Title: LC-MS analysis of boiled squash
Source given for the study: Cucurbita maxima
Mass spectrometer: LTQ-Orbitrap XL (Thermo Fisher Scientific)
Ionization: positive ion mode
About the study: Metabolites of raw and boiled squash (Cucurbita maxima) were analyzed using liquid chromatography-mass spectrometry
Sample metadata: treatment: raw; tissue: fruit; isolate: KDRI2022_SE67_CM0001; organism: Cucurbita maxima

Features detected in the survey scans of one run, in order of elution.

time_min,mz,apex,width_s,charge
16.78,503.187,1.1e5,7,-
16.80,540.612,3.9e5,137,-
16.80,298.092,7.7e4,10,-
16.86,427.160,1.7e5,9,1
16.89,690.297,4.0e5,7,1
16.89,307.168,2.2e5,10,1
16.89,511.217,1.1e5,7,-
16.89,329.138,1.1e5,7,-
16.89,382.243,1.0e5,7,-
16.89,673.270,9.4e4,7,1
16.89,388.175,9.2e4,7,-
16.89,347.149,9.0e4,7,-
16.89,218.139,8.9e4,9,-
16.92,541.281,1.6e5,57,-
16.95,133.065,3.0e5,5,-
16.95,326.144,8.8e4,9,-
16.98,414.233,2.4e5,8,1
17.01,391.157,9.4e4,7,-
17.01,441.190,7.3e4,8,-
17.03,818.982,1.1e5,34,1
17.03,812.991,8.8e4,34,1
17.06,540.946,3.3e5,117,-
17.06,814.988,2.3e5,32,1
17.09,708.344,1.0e5,12,1
17.09,691.317,8.1e4,10,1
17.12,454.518,2.4e5,7,-
17.12,454.266,2.3e5,9,2
17.12,363.816,1.5e5,7,-
17.12,363.615,1.3e5,9,-
17.15,295.102,7.3e4,10,-
17.18,426.233,1.6e5,8,1
17.18,247.154,7.6e4,7,-
17.20,398.202,2.8e5,8,1
17.20,342.176,1.5e5,7,-
17.23,643.932,3.6e5,8,-
17.23,536.778,3.1e5,10,-
17.23,536.610,1.9e5,9,3
17.23,644.333,1.8e5,11,-
17.23,537.111,1.3e5,11,-
17.23,804.663,1.2e5,11,2
17.23,644.533,1.1e5,10,-
17.26,436.181,4.7e5,8,1
17.26,414.197,3.3e5,8,1
17.26,261.144,3.1e5,8,1
17.26,644.132,3.1e5,10,-
17.26,397.170,2.6e5,8,1
17.26,442.228,2.1e5,6,-
17.26,643.731,1.7e5,11,1
17.26,614.244,9.8e4,6,-
17.26,464.212,8.0e4,8,-
17.28,379.160,3.9e5,8,1
17.28,189.074,3.0e5,5,1
17.28,393.154,1.2e5,8,-
17.28,419.152,1.1e5,8,-
17.31,601.260,5.1e5,6,1
17.31,623.245,3.7e5,6,1
17.31,206.094,3.0e5,5,1
17.31,744.292,2.2e5,6,1
17.31,607.265,2.1e5,25,1
17.31,727.266,1.7e5,6,-
17.31,235.174,1.4e5,12,-
17.31,615.255,1.3e5,6,-
17.31,205.087,1.3e5,11,-
17.31,608.270,8.2e4,8,-
17.31,645.229,7.7e4,6,-
17.31,188.074,7.3e4,8,-
17.33,462.233,5.9e5,11,1
17.33,205.100,5.1e5,9,1
17.33,205.093,4.9e5,8,-
17.33,205.102,4.1e5,8,1
17.33,931.356,3.0e5,6,1
17.33,188.067,1.8e5,6,1
17.33,205.112,1.0e5,8,-
17.33,205.117,8.8e4,8,-
17.33,281.113,8.4e4,8,-
17.33,205.079,7.8e4,8,-
17.33,205.081,7.8e4,8,-
17.33,188.075,7.5e4,8,-
17.36,427.196,5.4e5,9,1
17.36,206.095,4.8e5,5,1
17.36,107.049,4.3e5,6,-
17.36,538.231,3.4e5,8,1
17.36,445.207,3.2e5,9,1
17.36,561.171,2.7e5,8,-
17.36,467.189,1.9e5,8,-
17.36,490.264,1.7e5,8,1
17.36,506.121,7.6e4,8,-
17.36,469.165,7.4e4,8,-
17.38,188.067,1.3e5,5,-
17.38,205.108,1.0e5,9,-
17.38,519.234,1.0e5,8,-
17.41,609.256,5.4e5,8,1
17.41,328.233,1.5e5,9,-
17.41,879.412,7.6e4,6,1
17.43,473.123,3.4e5,9,1
17.43,441.115,2.8e5,11,1
17.43,829.271,2.2e5,8,-
17.43,1011.492,1.6e5,9,2
17.43,510.079,1.6e5,8,1
17.43,213.091,1.6e5,6,-
17.43,593.234,1.1e5,9,1
17.43,429.139,9.2e4,6,-
17.46,822.339,3.3e5,8,1
17.46,503.084,1.4e5,8,-
17.46,221.057,1.4e5,9,-
17.46,827.295,1.3e5,8,1
17.46,1011.434,1.1e5,8,1
17.46,692.349,8.3e4,6,-
17.46,808.324,7.8e4,6,-
17.48,209.154,6.9e5,6,1
17.48,406.171,6.2e5,6,1
17.48,424.254,5.8e5,6,1
17.48,167.070,2.5e5,6,-
17.48,329.123,1.4e5,8,-
17.48,434.202,1.2e5,8,-
17.48,452.285,1.0e5,8,-
17.48,389.217,9.5e4,6,-
17.51,607.285,1.6e5,16,1
17.51,374.181,9.1e4,8,-
17.51,322.149,7.3e4,8,-
17.54,281.113,4.5e5,7,1
17.54,241.143,3.7e5,8,1
17.54,425.178,2.3e5,8,1
17.54,205.122,1.9e5,8,-
17.54,590.244,1.7e5,7,1
17.54,375.144,8.0e4,8,-
17.56,385.185,1.6e5,8,1
17.56,193.122,1.5e5,7,-
17.56,215.139,1.2e5,8,-
17.56,235.175,1.1e5,21,-
17.56,473.160,9.4e4,8,-
17.59,235.185,1.5e5,63,1
17.59,235.175,1.5e5,67,-
17.59,538.231,1.3e5,9,1
17.62,346.150,1.7e5,9,-
17.62,294.083,8.5e4,9,-
17.65,490.210,1.6e5,9,1
17.65,306.137,8.1e4,9,-
17.68,144.982,6.1e5,83,-
17.68,504.226,3.0e5,9,1
17.68,454.164,1.7e5,7,1
17.68,426.197,1.2e5,7,-
17.68,481.229,8.7e4,7,-
17.68,468.223,7.6e4,7,-
17.71,163.075,4.9e5,9,1
17.71,360.165,2.5e5,9,1
17.71,131.049,2.3e5,7,-
17.71,388.196,1.0e5,7,-
17.71,365.121,9.1e4,9,-
17.71,234.097,7.9e4,9,-
17.74,186.076,1.7e5,9,-
17.74,158.081,1.1e5,9,-
17.77,794.327,1.5e5,7,1
17.77,353.134,7.2e4,15,-
17.79,175.148,2.5e5,8,-
17.79,399.205,2.4e5,15,-
17.79,353.196,1.6e5,8,-
17.79,434.275,1.6e5,8,-
17.79,406.243,1.3e5,7,-
17.79,222.076,9.6e4,8,-
17.79,403.157,9.0e4,15,-
17.82,325.149,6.5e5,8,1
17.82,318.118,3.1e5,8,1
17.82,346.149,2.6e5,8,-
17.82,347.131,2.5e5,8,1
17.82,117.091,2.5e5,8,-
17.82,139.039,1.7e5,10,-
17.82,395.113,1.3e5,10,-
17.82,301.092,1.0e5,10,-
17.82,666.318,1.0e5,7,-
17.82,323.074,9.1e4,8,-
17.82,210.551,7.8e4,7,-
17.85,752.334,3.5e5,7,1
17.85,349.201,3.0e5,8,1
17.85,361.139,2.5e5,8,1
17.85,404.191,1.1e5,10,1
17.85,728.276,1.1e5,7,1
17.88,428.191,7.1e5,8,1
17.88,237.123,6.9e5,9,1
17.88,357.133,5.2e5,8,1
17.88,564.301,4.5e5,8,1
17.88,347.149,2.8e5,7,1
17.88,369.154,2.3e5,8,1
17.88,499.139,1.8e5,7,1
17.88,329.138,1.7e5,8,1
17.88,385.222,1.6e5,8,-
17.88,1015.494,1.6e5,8,2
17.88,411.165,1.5e5,8,-
17.88,808.360,1.3e5,10,1
17.88,351.166,1.2e5,9,-
17.88,838.349,1.1e5,7,-
17.88,311.128,1.0e5,8,-
17.88,554.132,9.3e4,9,-
17.88,457.112,8.9e4,9,-
17.88,456.223,8.7e4,8,-
17.91,426.233,6.2e5,15,1
17.91,295.102,1.9e5,15,1
17.91,486.179,1.3e5,10,1
17.94,439.217,6.3e5,9,1
17.94,456.244,1.5e5,10,1
